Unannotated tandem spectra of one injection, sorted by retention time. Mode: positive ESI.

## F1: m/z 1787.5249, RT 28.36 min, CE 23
        MZ Height [%]
   164.222         80
   166.322         85
   169.692         83
   211.243        100
   245.403         82
   366.034         83
   615.661         94
   732.338         85
   849.980         93
   904.558         87
  1629.271         99

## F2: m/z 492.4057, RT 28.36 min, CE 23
        MZ Height [%]
    53.407         79
    64.095         84
    65.771         84
    66.027         84
    81.360        100
   162.787         80
   168.704         75
   179.256        100
   216.658         91
   222.594         87

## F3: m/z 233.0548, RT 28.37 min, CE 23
        MZ Height [%]
    81.090         12
   106.940         11
   169.006         12
   233.055        100

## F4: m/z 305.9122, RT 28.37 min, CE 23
        MZ Height [%]
    56.870         73
    57.445         72
    58.824         71
    62.162        100
    64.296         85
    88.502         90
    93.372         91
   131.532         82
   135.242         77
   168.066         88
   255.729         80
   268.695         83

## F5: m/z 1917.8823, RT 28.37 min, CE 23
        MZ Height [%]
   159.676         72
   160.186         66
   172.498         73
   180.119         70
   203.696         84
   229.670         70
   293.459         72
   396.015         86
   421.945        100
   475.411         71
   513.677         97
   558.551         72
  1379.722         83
  1724.501         96

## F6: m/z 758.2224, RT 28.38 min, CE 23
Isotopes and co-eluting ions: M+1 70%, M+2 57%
        MZ Height [%]
    82.869          3
    84.110          4
   118.863          3
   149.045         10
   167.056          9
   200.181          4
   211.866          4
   221.085         13
   225.043         10
   239.095         21
   281.051         35
   295.104          7
   299.062        100
   302.098          5
   341.019         10
   355.070         37
   359.029         35
   415.037         40
   429.089         47
   475.008          4
   503.107         46
   758.221          8

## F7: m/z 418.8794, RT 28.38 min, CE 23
        MZ Height [%]
   103.907         82
   113.095         90
   117.958         84
   167.190         88
   257.189         93
   271.778         93
   356.872        100

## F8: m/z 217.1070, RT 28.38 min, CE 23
        MZ Height [%]
    54.946         13
   155.070         15
   217.108        100

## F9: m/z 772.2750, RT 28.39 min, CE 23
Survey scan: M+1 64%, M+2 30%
        MZ Height [%]
    87.990         73
   159.006         68
   175.932         69
   208.911         75
   228.056         71
   295.104         99
   369.123        100
   458.130         80
   598.013         81

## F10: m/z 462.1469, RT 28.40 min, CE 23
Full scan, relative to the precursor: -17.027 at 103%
        MZ Height [%]
    99.892         85
   116.003         86
   178.074         85
   234.834        100
   392.430         92
   399.769         88

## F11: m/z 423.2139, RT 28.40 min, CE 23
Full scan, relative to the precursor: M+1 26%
        MZ Height [%]
    51.976         12
    75.974         10
    90.114         12
   104.059         12
   304.203         11
   314.199         10
   356.041         12
   423.214        100

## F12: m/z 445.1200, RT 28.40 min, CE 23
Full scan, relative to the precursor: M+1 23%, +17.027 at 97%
        MZ Height [%]
    55.902         24
   167.069         25
   168.019         25
   266.090         25
   288.121         27
   359.028        100
   389.755         25

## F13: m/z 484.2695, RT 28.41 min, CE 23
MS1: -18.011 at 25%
        MZ Height [%]
    97.852         97
   139.975         97
   203.214        100
   207.237         96
   243.955         89
   288.111         88
   305.817         80
   310.041         83
   462.995         90

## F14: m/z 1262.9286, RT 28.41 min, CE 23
        MZ Height [%]
   213.085         79
   398.376         84
   606.143         83
  1033.355        100

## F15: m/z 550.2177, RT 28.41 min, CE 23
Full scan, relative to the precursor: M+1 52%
        MZ Height [%]
    86.849         84
    88.678         99
   128.852        100
   246.665         99

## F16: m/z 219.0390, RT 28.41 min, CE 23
        MZ Height [%]
    57.966         26
    69.006         27
   203.964         28
   219.039        100

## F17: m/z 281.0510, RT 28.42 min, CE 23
        MZ Height [%]
    53.185         62
    54.381         61
    55.542         56
    63.738         56
    65.551         74
    76.838         66
    96.605         70
   154.212         69
   155.686         59
   156.570         69
   163.285         73
   195.407         69
   205.434         68
   230.715         64
   272.230         71
   281.051        100

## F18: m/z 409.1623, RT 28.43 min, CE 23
        MZ Height [%]
    61.914         31
   206.053         33
   209.105         35
   409.162        100

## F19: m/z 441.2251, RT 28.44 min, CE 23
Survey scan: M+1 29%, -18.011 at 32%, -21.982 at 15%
        MZ Height [%]
    50.944          4
    51.043          4
    76.966          4
   130.901          5
   137.900          5
   221.858          5
   441.225        100

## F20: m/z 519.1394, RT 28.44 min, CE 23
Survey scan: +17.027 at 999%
        MZ Height [%]
    73.963         46
   133.124         47
   170.025         47
   198.118         44
   202.066         87
   228.843         47
   299.061        100
   339.653         60
   415.039         63
   476.539         50

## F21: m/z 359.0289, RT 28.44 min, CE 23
        MZ Height [%]
    54.795         98
    59.739         81
    86.058         77
   105.758        100
   106.205         86
   125.994         99
   157.777         75
   279.537         86
   279.559         86
   301.533         97
   302.007         86

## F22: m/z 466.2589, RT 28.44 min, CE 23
        MZ Height [%]
   202.996         84
   318.209         88
   361.401        100
   405.413         86
   456.529         95

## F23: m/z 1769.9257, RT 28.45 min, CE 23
        MZ Height [%]
   164.026         55
   202.089        100
  1100.994         55
  1526.543         60
  1614.062         73

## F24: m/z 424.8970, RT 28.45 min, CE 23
        MZ Height [%]
    53.866         79
    76.479         82
    80.624         77
   119.274         86
   152.662         91
   174.594         86
   255.135         94
   326.526        100

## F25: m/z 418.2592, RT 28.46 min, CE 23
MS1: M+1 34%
        MZ Height [%]
   101.863         73
   118.878         83
   173.133        100
   205.863         82
   350.893         96

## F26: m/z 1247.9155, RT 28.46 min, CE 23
        MZ Height [%]
   202.066        100
   246.693         77
   252.435         69
   323.526         71
   356.485         88
   702.280         79
   714.157         90

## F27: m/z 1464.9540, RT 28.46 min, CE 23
        MZ Height [%]
   238.830         72
   325.903         77
   408.738         76
   603.972         74
   702.393         81
  1178.362        100

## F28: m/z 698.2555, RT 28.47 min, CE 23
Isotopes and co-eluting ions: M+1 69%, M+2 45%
        MZ Height [%]
    99.978         37
   148.087         29
   239.095        100
   295.104         72
   369.123         62
   684.072         32

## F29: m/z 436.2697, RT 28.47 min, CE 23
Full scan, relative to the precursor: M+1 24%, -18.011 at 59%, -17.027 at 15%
        MZ Height [%]
    73.401         76
    88.978         80
    89.452         84
   104.634         67
   104.781         68
   121.606         68
   156.792         70
   219.912         73
   277.518         73
   327.452        100

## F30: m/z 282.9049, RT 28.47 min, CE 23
        MZ Height [%]
    71.953         51
   121.110         57
   202.089        100
   205.171         53

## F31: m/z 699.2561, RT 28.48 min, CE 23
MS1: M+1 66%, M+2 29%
        MZ Height [%]
    79.978         96
   191.985         87
   228.979        100
   275.967        100
   290.153         98
   350.124         89
   355.922         76
   424.447         83
   438.713         95

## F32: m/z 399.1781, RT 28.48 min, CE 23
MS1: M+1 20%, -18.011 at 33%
        MZ Height [%]
    52.039          2
    66.928          2
    88.091          2
   206.002          2
   225.214          2
   399.177        100

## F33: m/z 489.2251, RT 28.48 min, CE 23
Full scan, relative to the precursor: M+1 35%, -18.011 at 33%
        MZ Height [%]
    78.035         12
   170.833         11
   259.807         11
   395.663         12
   399.730         11
   489.225        100

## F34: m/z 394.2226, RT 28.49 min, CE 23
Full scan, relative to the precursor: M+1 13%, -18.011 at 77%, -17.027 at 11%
        MZ Height [%]
   139.117         98
   246.875         96
   274.318        100

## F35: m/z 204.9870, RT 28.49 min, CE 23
        MZ Height [%]
    84.105         11
    88.978         31
   109.916          9
   204.987        100

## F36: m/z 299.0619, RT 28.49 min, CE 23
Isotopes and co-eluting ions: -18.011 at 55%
        MZ Height [%]
    58.921         80
    88.100         87
   143.095         80
   151.873         86
   299.062        100

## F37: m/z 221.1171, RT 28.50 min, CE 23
        MZ Height [%]
    53.718         10
    55.096          9
    58.576          8
    68.229          9
    77.119          9
    82.469          9
    90.977         30
    92.416         10
   126.635          8
   139.477          8
   221.117        100

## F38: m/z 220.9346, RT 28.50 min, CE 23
        MZ Height [%]
    58.056         28
    60.968         25
    90.977        100
   128.011         28
   134.044         26

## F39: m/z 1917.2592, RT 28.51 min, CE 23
        MZ Height [%]
   167.415         49
   177.243         64
   202.089        100
   230.819         61
   260.596         53
   294.348         63
   512.852         65
   607.409         57
   649.656         53
   945.996         59
  1409.728         71

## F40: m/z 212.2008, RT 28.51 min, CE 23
        MZ Height [%]
    51.449         18
    88.529         19
    94.435         18
   141.590         21
   199.224         20
   212.201        100

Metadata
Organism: Homo sapiens
MS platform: Thermo Orbitrap Exploris 240
Study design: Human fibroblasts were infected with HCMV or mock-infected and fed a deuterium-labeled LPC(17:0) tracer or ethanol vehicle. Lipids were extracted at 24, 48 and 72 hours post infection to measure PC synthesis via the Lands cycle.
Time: 48 hours post infection
Strain: HFF-hTERT fibroblasts
Material: cultured fibroblast cells
Treatment: mock infection
Data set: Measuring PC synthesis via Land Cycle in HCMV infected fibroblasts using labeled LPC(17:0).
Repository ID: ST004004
